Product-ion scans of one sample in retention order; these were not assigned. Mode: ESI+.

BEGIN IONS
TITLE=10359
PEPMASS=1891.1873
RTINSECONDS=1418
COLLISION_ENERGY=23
202.089 100
1330.679 58
1086.502 53
556.572 51
981.169 51
583.018 49
517.078 49
1335.487 48
1761.755 44
191.137 43
173.810 41
END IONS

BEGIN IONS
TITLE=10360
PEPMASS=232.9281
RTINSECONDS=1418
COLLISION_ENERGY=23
137.125 100
112.986 92
131.140 83
154.955 81
134.054 78
192.947 74
END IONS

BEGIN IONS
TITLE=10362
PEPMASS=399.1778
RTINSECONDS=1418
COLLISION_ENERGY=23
399.178 100
228.972 3
54.029 3
52.003 2
204.770 2
161.865 2
79.045 2
68.983 2
END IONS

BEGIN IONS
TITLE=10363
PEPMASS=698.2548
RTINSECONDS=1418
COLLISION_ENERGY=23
295.103 100
181.114 71
534.206 69
255.794 64
129.887 61
END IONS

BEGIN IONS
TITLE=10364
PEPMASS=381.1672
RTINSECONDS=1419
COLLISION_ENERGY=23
381.168 100
228.961 20
291.330 6
136.079 6
288.218 5
END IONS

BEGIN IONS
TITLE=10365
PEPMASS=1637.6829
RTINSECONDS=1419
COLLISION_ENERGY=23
202.089 100
354.270 51
403.854 48
597.176 48
611.834 48
166.676 45
331.543 43
163.638 39
END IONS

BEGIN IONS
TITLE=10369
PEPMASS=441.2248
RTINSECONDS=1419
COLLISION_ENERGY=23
441.225 100
228.964 4
242.248 3
426.962 3
58.927 3
103.046 3
410.303 3
113.136 3
END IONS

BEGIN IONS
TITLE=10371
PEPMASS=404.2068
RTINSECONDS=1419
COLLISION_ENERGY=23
89.227 100
228.968 95
90.527 88
283.418 87
147.912 83
102.686 82
128.108 80
332.546 80
END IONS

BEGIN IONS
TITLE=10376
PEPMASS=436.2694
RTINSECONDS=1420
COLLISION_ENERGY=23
202.089 100
113.021 57
377.095 56
76.029 55
56.019 54
204.181 53
END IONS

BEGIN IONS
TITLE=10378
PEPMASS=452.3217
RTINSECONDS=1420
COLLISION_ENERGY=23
52.348 100
274.631 97
78.824 94
109.105 92
81.414 89
50.691 89
END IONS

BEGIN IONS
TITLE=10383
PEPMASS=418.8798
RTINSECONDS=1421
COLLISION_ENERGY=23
228.965 100
202.089 43
344.721 34
82.902 25
64.975 24
250.142 24
77.061 23
103.099 23
82.032 22
129.999 21
END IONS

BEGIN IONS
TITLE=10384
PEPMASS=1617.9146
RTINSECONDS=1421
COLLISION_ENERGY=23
202.089 100
1051.620 55
782.902 48
289.598 46
172.440 42
END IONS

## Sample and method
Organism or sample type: Homo sapiens
Instrument: Thermo Orbitrap Exploris 240
Time: 48 hours post infection
Strain: HFF-hTERT fibroblasts
Material: cultured fibroblast cells
Treatment: mock infection
Sample: infection status: Uninfected; sample source: Primary human fibroblast cells (HFF)
Title: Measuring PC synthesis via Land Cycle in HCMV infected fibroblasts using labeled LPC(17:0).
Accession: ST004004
